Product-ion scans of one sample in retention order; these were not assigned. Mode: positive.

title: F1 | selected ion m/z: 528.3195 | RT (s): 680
mz         rel_int
327.172    8
335.243    5
499.207    6
509.280    72
510.274    100
511.285    29
512.265    9
//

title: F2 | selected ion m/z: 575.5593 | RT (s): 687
mz         rel_int
272.178    18
351.397    16
418.991    17
421.173    21
455.387    24
460.372    29
512.150    18
513.211    23
531.326    48
532.381    25
555.241    27
556.224    100
557.248    20
558.305    38
//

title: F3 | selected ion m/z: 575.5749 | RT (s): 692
mz         rel_int
285.053    34
286.962    81
331.303    35
386.210    61
393.185    100
425.272    39
466.022    57
482.941    51
549.241    92
556.040    40
556.253    35
557.106    97
558.251    74
570.178    39
//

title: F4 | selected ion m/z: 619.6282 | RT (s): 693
mz         rel_int
235.074    45
257.022    33
271.046    31
335.961    28
423.023    42
435.204    37
437.186    100
573.176    31
575.295    42
578.066    29
586.702    29
600.281    97
601.271    33
602.221    27
//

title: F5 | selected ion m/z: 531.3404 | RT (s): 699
mz         rel_int
280.180    4
281.211    7
423.159    5
508.049    5
511.252    20
512.340    100
513.276    20
514.182    20
//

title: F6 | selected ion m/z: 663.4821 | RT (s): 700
mz         rel_int
218.130    10
336.130    85
337.099    10
351.206    6
354.120    9
355.082    7
449.115    16
467.227    6
549.218    100
550.270    27
551.300    7
619.239    9
644.457    12
652.867    6
//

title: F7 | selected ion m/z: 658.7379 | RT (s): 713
mz         rel_int
271.012    5
271.245    5
315.168    5
353.115    5
372.059    5
397.078    8
459.201    26
460.201    5
553.185    7
597.016    4
640.912    6
641.361    100
642.339    26
//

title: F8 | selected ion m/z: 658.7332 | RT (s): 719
mz         rel_int
265.095    4
271.004    5
315.233    11
371.170    5
459.217    22
553.260    6
575.260    4
597.395    4
640.709    7
641.307    100
642.300    21
//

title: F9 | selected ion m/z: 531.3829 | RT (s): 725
mz         rel_int
281.218    12
295.234    16
305.199    22
314.120    9
323.233    46
324.213    7
443.254    7
462.202    97
463.185    37
494.264    8
495.198    16
512.258    100
513.241    75
514.250    18
//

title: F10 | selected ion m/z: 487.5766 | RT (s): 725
mz         rel_int
241.084    28
271.174    9
297.334    25
318.992    100
321.178    35
352.209    65
355.178    52
400.304    39
409.180    64
424.085    55
468.054    55
468.426    63
471.210    55
//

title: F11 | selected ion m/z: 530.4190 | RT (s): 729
mz         rel_int
281.246    16
295.201    14
305.184    11
306.206    7
314.122    6
323.245    46
324.197    14
462.191    100
463.261    19
494.254    8
495.207    14
512.232    78
513.197    53
514.231    14
//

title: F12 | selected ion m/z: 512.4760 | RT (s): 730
mz         rel_int
201.139    10
227.163    13
281.215    13
295.177    25
305.176    28
323.211    100
324.184    22
335.144    44
377.265    14
404.203    19
406.189    19
484.253    11
494.273    19
495.222    17
//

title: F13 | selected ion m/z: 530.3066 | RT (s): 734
mz         rel_int
281.197    10
295.198    11
305.175    15
314.131    7
323.218    39
422.225    10
448.171    9
462.198    100
463.189    20
495.225    11
511.191    56
512.226    81
513.211    51
514.199    9
//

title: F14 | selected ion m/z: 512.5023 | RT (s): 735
mz         rel_int
229.147    20
239.157    15
295.234    22
305.157    30
323.170    100
324.195    22
335.157    31
377.209    16
404.144    16
406.169    22
467.202    21
484.200    15
494.233    41
495.232    40
//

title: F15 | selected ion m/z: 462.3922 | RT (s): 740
mz         rel_int
255.120    100
256.111    22
316.149    4
339.131    10
427.145    9
444.200    13
445.108    23
446.180    6
//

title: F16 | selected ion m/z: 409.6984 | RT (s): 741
mz         rel_int
199.143    7
211.118    54
212.143    15
225.134    5
251.142    10
253.131    5
267.125    10
269.148    100
270.148    15
285.117    6
321.210    6
391.244    15
392.205    5
//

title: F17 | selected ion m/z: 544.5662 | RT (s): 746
mz         rel_int
281.193    15
295.240    10
323.163    11
375.182    19
376.197    12
380.181    11
420.181    35
421.197    10
481.234    15
508.223    34
509.228    18
526.180    100
527.139    51
528.232    15
//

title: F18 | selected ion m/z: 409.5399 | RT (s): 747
mz         rel_int
173.079    6
211.090    66
212.163    11
241.087    6
251.140    10
267.086    8
269.114    100
270.126    13
283.145    6
285.145    11
321.130    8
391.244    30
392.260    11
393.257    9
//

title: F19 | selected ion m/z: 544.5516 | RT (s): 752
mz         rel_int
281.179    11
305.152    11
321.276    11
393.228    17
418.108    13
420.180    19
499.195    11
508.194    15
509.229    18
516.253    11
525.305    12
526.182    100
527.229    41
528.188    17
//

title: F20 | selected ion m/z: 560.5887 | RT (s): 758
mz         rel_int
255.128    10
295.209    9
323.186    73
324.182    15
344.107    11
478.169    15
479.164    9
492.167    100
493.144    30
510.180    12
511.212    13
528.210    13
529.208    8
542.231    27
//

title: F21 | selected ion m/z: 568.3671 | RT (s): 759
mz         rel_int
289.012    36
297.990    45
387.154    38
388.228    38
403.160    34
404.236    100
405.216    37
414.093    41
443.203    30
513.193    32
524.225    30
540.224    33
550.175    47
552.234    32
//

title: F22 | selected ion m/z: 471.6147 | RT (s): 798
mz         rel_int
241.147    66
357.021    17
408.397    100
427.335    60
429.428    77
435.271    56
453.209    79
//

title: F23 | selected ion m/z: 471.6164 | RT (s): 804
mz         rel_int
215.178    40
289.102    47
361.056    33
372.678    60
407.084    49
410.085    66
429.211    65
442.241    72
451.199    62
452.290    100
452.713    68
453.090    69
453.465    46
454.228    48
//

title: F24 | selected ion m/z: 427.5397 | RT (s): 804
mz         rel_int
255.160    30
283.108    64
284.088    30
285.154    25
299.111    26
301.094    30
341.199    22
379.207    42
381.295    38
397.335    24
407.235    100
408.232    58
409.254    73
410.349    27
//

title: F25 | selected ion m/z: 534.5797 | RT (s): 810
mz         rel_int
168.069    6
213.060    7
252.054    9
283.229    28
284.252    8
307.211    11
323.177    6
325.176    5
349.203    8
367.204    35
406.178    10
424.213    9
516.269    100
517.269    38
//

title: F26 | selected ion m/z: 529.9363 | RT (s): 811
mz         rel_int
251.099    20
269.164    18
281.214    43
295.198    23
323.182    94
324.178    28
418.136    21
420.115    19
460.153    25
472.253    19
510.239    100
511.196    46
512.243    51
513.206    47
//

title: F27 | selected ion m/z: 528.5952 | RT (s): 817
mz         rel_int
253.095    24
270.188    24
273.105    29
323.214    52
379.197    29
418.100    23
420.121    30
456.201    24
472.190    34
509.233    43
510.220    100
511.231    52
512.178    34
513.149    33
//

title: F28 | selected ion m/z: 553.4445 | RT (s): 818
mz         rel_int
273.063    100
274.073    14
303.190    11
370.213    14
370.747    7
537.286    11
//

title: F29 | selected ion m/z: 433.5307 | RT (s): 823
mz         rel_int
207.092    94
218.959    50
223.022    96
251.053    72
306.865    98
335.022    51
347.335    50
357.147    75
359.335    50
386.092    52
414.401    72
414.805    99
415.336    100
416.333    53
//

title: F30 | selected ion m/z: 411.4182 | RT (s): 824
mz         rel_int
135.034    6
191.085    5
229.149    5
241.115    4
267.091    9
269.113    20
270.167    5
283.141    5
284.195    5
285.129    9
341.196    5
353.230    100
354.284    24
393.349    11
//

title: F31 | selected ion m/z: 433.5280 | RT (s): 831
mz         rel_int
195.109    73
308.104    57
369.053    52
386.998    66
387.154    53
388.141    76
390.866    49
397.678    61
406.241    58
414.105    67
414.462    100
415.209    60
415.490    50
416.023    86
//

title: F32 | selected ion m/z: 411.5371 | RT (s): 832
mz         rel_int
191.021    24
227.117    25
267.113    40
269.112    71
283.108    26
284.126    57
285.100    85
287.145    47
341.117    26
353.214    100
354.222    31
392.323    83
393.272    97
394.214    35
//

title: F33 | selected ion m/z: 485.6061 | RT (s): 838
mz         rel_int
202.936    6
205.054    38
206.051    10
207.042    10
256.067    7
261.143    10
313.305    16
341.127    6
386.225    10
423.226    6
441.238    100
444.237    6
466.276    18
467.162    7
//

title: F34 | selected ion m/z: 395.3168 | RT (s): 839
mz         rel_int
237.164    11
251.091    18
253.149    13
268.135    23
269.137    55
271.183    12
293.171    40
307.223    20
311.203    100
312.241    21
325.221    12
335.227    13
377.236    86
378.221    26
//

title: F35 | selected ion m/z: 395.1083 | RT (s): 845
mz         rel_int
249.096    21
251.123    39
253.142    74
254.112    28
267.140    20
268.151    74
269.152    53
291.112    21
293.121    46
311.157    68
337.222    27
375.228    51
376.249    26
377.260    100
//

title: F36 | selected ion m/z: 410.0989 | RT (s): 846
mz         rel_int
173.061    7
189.024    10
217.062    7
229.116    10
243.062    7
256.992    9
269.107    11
283.109    27
285.103    100
286.119    13
311.177    10
339.155    33
391.282    7
393.243    8
//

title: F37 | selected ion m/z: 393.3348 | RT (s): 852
mz         rel_int
112.918    5
148.985    100
150.018    15
167.020    22
168.006    4
260.022    4
260.309    9
260.920    8
278.244    6
279.071    64
280.092    5
281.107    59
282.161    9
//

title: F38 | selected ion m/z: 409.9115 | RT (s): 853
mz         rel_int
189.054    25
191.224    22
211.200    22
229.182    24
267.095    20
283.134    21
284.144    26
285.129    100
339.080    22
351.170    25
367.275    29
391.312    59
392.269    37
393.273    49
//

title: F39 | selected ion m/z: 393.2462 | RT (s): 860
mz         rel_int
113.111    14
148.994    100
150.006    8
166.992    22
260.137    11
260.800    10
267.184    10
268.101    31
269.154    13
279.028    40
281.071    13
309.172    11
335.206    10
375.260    14
//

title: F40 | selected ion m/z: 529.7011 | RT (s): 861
mz         rel_int
273.026    100
291.045    17
308.147    16
323.291    16
462.157    23
483.298    22
485.248    16
493.262    28
495.309    16
510.241    34
511.328    38
512.362    24
513.215    18
520.300    21
//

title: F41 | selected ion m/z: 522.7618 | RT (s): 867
mz         rel_int
270.299    64
271.277    14
296.270    6
298.326    100
299.293    14
477.290    6
503.307    5
504.356    6
//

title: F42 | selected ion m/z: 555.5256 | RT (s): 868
mz         rel_int
255.165    20
273.088    100
274.072    15
275.052    18
283.098    16
298.187    29
311.251    16
313.209    23
371.190    30
510.292    14
536.267    16
537.246    69
538.386    30
539.302    18
//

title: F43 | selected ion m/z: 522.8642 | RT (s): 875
mz         rel_int
221.104    28
265.184    13
270.292    100
283.121    16
297.105    35
298.328    90
299.333    13
407.270    14
463.208    17
465.346    88
496.116    13
503.321    21
504.248    15
505.219    27
//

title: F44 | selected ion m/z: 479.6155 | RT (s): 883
mz         rel_int
197.101    100
198.128    18
209.101    11
265.194    9
354.991    7
383.272    9
407.201    7
450.382    7
451.323    7
457.807    17
461.229    25
463.203    10
469.341    11
470.432    11
//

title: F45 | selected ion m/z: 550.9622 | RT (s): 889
mz         rel_int
283.102    10
298.358    50
299.120    5
341.149    6
463.258    4
491.254    4
531.282    12
532.312    11
535.329    100
//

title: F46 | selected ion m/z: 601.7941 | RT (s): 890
mz         rel_int
295.116    45
318.178    51
344.428    50
380.410    100
383.152    55
435.147    54
471.272    50
526.150    81
539.589    95
565.238    51
568.585    75
582.244    59
584.897    53
585.248    48
//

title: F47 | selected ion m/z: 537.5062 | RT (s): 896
mz         rel_int
197.039    19
212.978    9
255.099    100
256.081    10
425.341    9
427.266    7
491.336    11
//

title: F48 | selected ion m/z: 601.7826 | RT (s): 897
mz         rel_int
221.881    58
319.152    62
324.277    51
325.268    31
343.184    22
380.359    100
415.244    63
529.415    25
557.333    30
558.097    24
564.340    26
569.157    27
582.425    44
583.502    31
//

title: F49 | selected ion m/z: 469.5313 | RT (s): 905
mz         rel_int
257.019    32
283.220    33
300.152    24
313.052    82
339.137    56
357.040    66
369.108    31
386.132    30
413.146    100
414.131    23
434.248    25
450.898    21
451.280    70
452.300    35
//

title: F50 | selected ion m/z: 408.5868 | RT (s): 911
mz         rel_int
226.140    36
240.138    23
268.148    22
322.198    13
336.157    12
350.226    100
351.258    33
364.245    41
365.250    22
366.293    94
367.321    32
380.247    36
390.257    31
391.246    24
//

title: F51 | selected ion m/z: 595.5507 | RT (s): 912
mz         rel_int
255.106    26
271.126    19
313.160    100
314.161    12
//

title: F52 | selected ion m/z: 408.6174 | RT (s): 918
mz         rel_int
195.071    42
226.134    24
350.205    93
351.235    26
363.132    25
364.168    56
365.129    32
366.290    100
367.324    30
380.262    40
381.291    24
390.251    54
391.224    61
392.240    25
//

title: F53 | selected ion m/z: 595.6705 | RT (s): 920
mz         rel_int
255.135    33
271.062    15
272.054    5
313.146    100
314.160    14
//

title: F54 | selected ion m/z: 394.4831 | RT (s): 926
mz         rel_int
134.089    100
135.062    6
173.053    6
251.283    6
267.083    12
268.141    63
269.117    17
282.246    7
308.093    5
309.193    5
322.264    18
323.191    47
324.168    7
375.241    5
//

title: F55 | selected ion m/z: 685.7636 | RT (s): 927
mz         rel_int
294.085    60
366.240    19
404.992    16
445.242    40
450.053    16
515.335    100
573.147    20
627.272    15
639.366    17
654.214    35
661.679    27
666.265    24
669.042    37
677.274    30
//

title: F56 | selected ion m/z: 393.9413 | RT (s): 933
mz         rel_int
199.079    10
211.059    7
213.128    4
239.132    5
251.121    5
267.165    20
268.121    100
269.137    28
270.083    5
297.176    4
309.190    5
335.223    12
375.273    8
//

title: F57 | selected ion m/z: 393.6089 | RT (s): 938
mz         rel_int
197.080    5
199.076    9
211.116    7
227.068    6
251.156    10
267.112    18
268.120    100
269.121    42
270.194    7
309.146    5
323.178    6
335.212    10
336.162    6
375.247    8
//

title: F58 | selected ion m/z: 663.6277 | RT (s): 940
mz         rel_int
336.154    4
495.250    25
496.185    16
549.255    5
551.263    90
552.256    34
553.266    6
607.271    100
608.268    31
//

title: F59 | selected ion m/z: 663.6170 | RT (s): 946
mz         rel_int
336.155    13
449.212    5
495.212    18
496.248    13
549.261    12
551.220    67
552.265    29
553.251    7
607.307    100
608.299    19
//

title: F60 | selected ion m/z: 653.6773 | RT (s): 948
mz         rel_int
271.061    11
313.155    57
317.162    53
318.134    19
329.131    40
371.202    100
372.175    18
373.185    28
375.148    9
555.370    10
589.395    8
619.433    9
635.366    14
636.320    8
//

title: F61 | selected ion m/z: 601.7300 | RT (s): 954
mz         rel_int
349.139    100
350.128    16
459.276    9
545.279    6
545.507    5
599.408    25
//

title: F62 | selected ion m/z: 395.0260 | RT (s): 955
mz         rel_int
173.093    18
211.085    17
241.159    15
251.119    44
268.172    39
269.160    74
271.167    19
293.157    32
307.247    17
311.170    89
325.257    17
337.235    22
377.246    100
378.280    14
//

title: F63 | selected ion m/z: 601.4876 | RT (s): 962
mz         rel_int
319.195    19
321.124    5
349.127    57
350.208    12
353.429    7
415.234    8
450.269    5
459.300    14
546.257    5
582.447    7
583.325    8
585.305    5
593.928    5
599.438    100
//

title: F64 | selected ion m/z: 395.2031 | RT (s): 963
mz         rel_int
251.109    11
268.147    14
269.145    100
270.135    12
271.151    16
293.144    10
297.168    11
307.105    11
311.180    40
325.214    11
337.221    13
375.253    14
377.227    41
378.199    11
//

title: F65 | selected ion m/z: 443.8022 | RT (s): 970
mz         rel_int
258.901    14
261.115    69
267.130    16
307.148    16
316.154    19
337.086    24
393.164    15
397.279    26
409.112    20
409.354    25
424.439    27
425.267    40
426.101    19
427.273    100
//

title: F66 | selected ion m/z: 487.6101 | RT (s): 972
mz         rel_int
201.084    18
288.839    17
305.114    100
310.116    21
431.286    19
433.178    27
433.378    19
441.193    22
442.298    28
443.303    22
469.313    71
470.346    25
471.237    68
477.866    24
//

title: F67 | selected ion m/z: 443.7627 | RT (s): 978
mz         rel_int
239.109    19
244.022    19
261.100    100
274.068    19
329.165    27
389.100    23
397.052    18
398.238    31
399.088    18
399.343    26
400.129    21
420.147    18
427.279    18
428.417    18
//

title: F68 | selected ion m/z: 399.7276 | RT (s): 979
mz         rel_int
115.037    13
134.045    8
147.020    100
164.068    14
217.032    26
228.146    6
254.200    7
300.084    10
329.147    6
329.355    8
353.001    7
355.201    8
378.139    8
382.208    8
//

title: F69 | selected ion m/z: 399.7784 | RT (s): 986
mz         rel_int
114.958    8
121.028    20
147.031    100
147.996    8
163.179    6
164.037    19
200.974    6
252.902    6
274.206    9
296.211    12
299.039    7
300.166    16
376.918    6
383.210    19
//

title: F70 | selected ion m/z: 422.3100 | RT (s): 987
mz         rel_int
134.102    56
135.101    7
148.075    12
182.031    16
195.072    27
260.241    10
296.211    12
322.212    13
336.225    100
337.228    35
350.276    12
377.228    40
378.219    10
405.257    11
//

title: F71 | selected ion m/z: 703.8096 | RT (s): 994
mz         rel_int
263.195    17
350.116    19
419.114    47
420.189    11
456.179    8
525.231    10
566.334    7
569.281    100
570.276    33
577.320    14
578.289    10
635.445    6
654.494    7
685.330    9
//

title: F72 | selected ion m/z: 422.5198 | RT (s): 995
mz         rel_int
134.121    59
135.119    6
148.105    12
195.062    10
239.128    6
296.204    15
322.235    8
336.225    100
337.251    41
338.247    7
350.225    10
377.234    20
//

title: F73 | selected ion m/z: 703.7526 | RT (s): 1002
mz         rel_int
232.004    35
339.209    30
340.321    27
350.081    100
396.302    20
477.127    67
569.326    25
577.250    71
578.286    21
619.228    22
657.936    26
672.538    30
686.242    37
694.209    22
//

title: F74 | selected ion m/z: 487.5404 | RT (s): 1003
mz         rel_int
200.838    51
247.990    83
305.045    100
306.095    77
315.134    94
343.247    52
415.319    60
427.181    59
441.151    49
442.275    56
445.253    68
446.317    81
469.114    91
471.296    88
//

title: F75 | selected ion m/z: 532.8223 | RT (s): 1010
mz         rel_int
195.021    100
251.064    61
339.265    39
340.320    19
341.088    14
349.083    75
350.105    18
362.139    14
365.208    20
486.254    16
487.190    33
514.315    16
515.286    23
531.259    71
//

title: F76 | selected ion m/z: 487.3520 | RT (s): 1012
mz         rel_int
265.243    26
305.120    100
306.186    21
315.131    25
316.897    21
340.335    20
344.084    20
426.867    19
429.165    21
441.185    57
443.110    25
452.193    21
468.319    24
469.363    28
//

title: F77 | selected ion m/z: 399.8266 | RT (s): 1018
mz         rel_int
117.098    8
121.075    12
128.999    7
147.071    100
148.076    9
164.071    15
198.996    6
283.220    8
296.276    9
300.132    24
381.315    21
382.033    6
382.279    11
389.682    6
//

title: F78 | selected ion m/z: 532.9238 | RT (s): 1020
mz         rel_int
195.051    45
251.106    29
339.125    16
349.097    72
361.094    9
447.334    8
459.303    10
486.394    11
487.263    17
513.460    9
514.309    20
515.200    33
516.196    10
531.315    100
//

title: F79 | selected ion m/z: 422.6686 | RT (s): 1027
mz         rel_int
134.102    5
148.056    10
195.034    16
322.188    11
336.216    100
337.187    27
350.300    8
351.248    7
377.194    15
378.222    5
405.107    4
405.350    4
//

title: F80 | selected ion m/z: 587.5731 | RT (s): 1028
mz         rel_int
335.112    43
393.068    17
474.249    53
474.404    9
475.228    22
530.285    100
531.259    44
531.543    10
541.272    7
543.299    7
559.080    14
560.186    11
566.126    10
577.616    7
//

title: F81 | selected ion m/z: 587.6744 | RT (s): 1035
mz         rel_int
335.209    23
450.117    27
474.275    50
475.256    30
516.303    24
518.209    25
526.335    21
530.243    100
530.380    36
542.315    36
559.147    27
566.621    30
569.351    26
571.438    25
//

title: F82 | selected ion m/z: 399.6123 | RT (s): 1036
mz         rel_int
115.094    6
120.999    6
147.079    100
148.065    10
164.084    12
202.097    6
217.063    10
228.186    4
243.987    5
300.121    18
337.221    7
380.338    5
383.191    9
384.270    5
//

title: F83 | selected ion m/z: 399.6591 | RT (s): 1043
mz         rel_int
115.097    8
121.122    18
147.061    100
148.012    24
164.119    23
217.035    28
272.928    8
296.289    8
300.122    10
314.188    8
315.321    8
353.114    7
355.227    13
382.213    7
//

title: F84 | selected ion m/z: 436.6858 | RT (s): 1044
mz         rel_int
134.087    19
148.105    19
162.162    8
195.081    19
238.995    22
336.210    74
337.238    39
350.231    100
351.182    37
364.221    15
391.020    17
391.244    16
421.091    11
425.454    8
//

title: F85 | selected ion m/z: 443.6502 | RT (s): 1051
mz         rel_int
228.998    45
261.038    100
263.191    62
312.159    34
329.201    36
335.038    44
337.055    92
344.190    51
374.107    97
396.049    47
399.208    41
423.114    46
426.337    35
427.058    76
//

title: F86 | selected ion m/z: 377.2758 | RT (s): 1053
mz         rel_int
183.085    11
195.104    18
199.083    9
209.041    11
211.101    10
213.204    9
227.043    16
251.127    45
253.178    25
283.195    12
293.159    100
294.131    17
297.142    13
307.164    21
//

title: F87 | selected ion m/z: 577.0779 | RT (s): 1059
mz         rel_int
265.251    21
337.091    36
405.149    24
528.095    28
547.137    20
547.592    35
548.613    21
551.103    24
552.147    21
556.111    77
556.603    46
557.130    49
557.641    29
575.323    100
//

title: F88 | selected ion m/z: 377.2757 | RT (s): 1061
mz         rel_int
151.016    10
171.202    16
183.019    13
195.038    33
210.127    15
225.071    10
226.042    14
237.036    11
251.126    39
269.137    10
279.096    20
283.187    16
293.152    100
307.168    9
//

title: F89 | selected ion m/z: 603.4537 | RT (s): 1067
mz         rel_int
236.209    17
265.222    100
321.162    29
487.282    16
495.991    17
503.928    17
540.278    18
559.335    29
568.523    17
575.132    28
584.003    24
587.026    28
588.584    18
592.195    23
//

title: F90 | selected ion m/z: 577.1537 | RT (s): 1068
mz         rel_int
265.254    20
393.181    14
496.006    14
503.561    12
528.188    12
547.098    24
547.582    35
548.134    17
556.137    100
556.638    81
557.156    57
557.641    20
559.228    16
575.363    40
//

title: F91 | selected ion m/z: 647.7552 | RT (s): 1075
mz         rel_int
235.005    10
291.084    12
329.085    11
330.165    7
347.129    15
385.185    28
386.157    10
441.263    100
442.242    26
591.285    46
592.306    18
//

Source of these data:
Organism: Fungi
Acquired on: amaZon X
Preparation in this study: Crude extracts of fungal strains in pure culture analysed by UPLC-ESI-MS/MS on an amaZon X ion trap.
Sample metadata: method: UPLC-ESI-MS/MS, amaZon X; material: crude extract of pure fungal culture; setting: root endosphere isolate
Study: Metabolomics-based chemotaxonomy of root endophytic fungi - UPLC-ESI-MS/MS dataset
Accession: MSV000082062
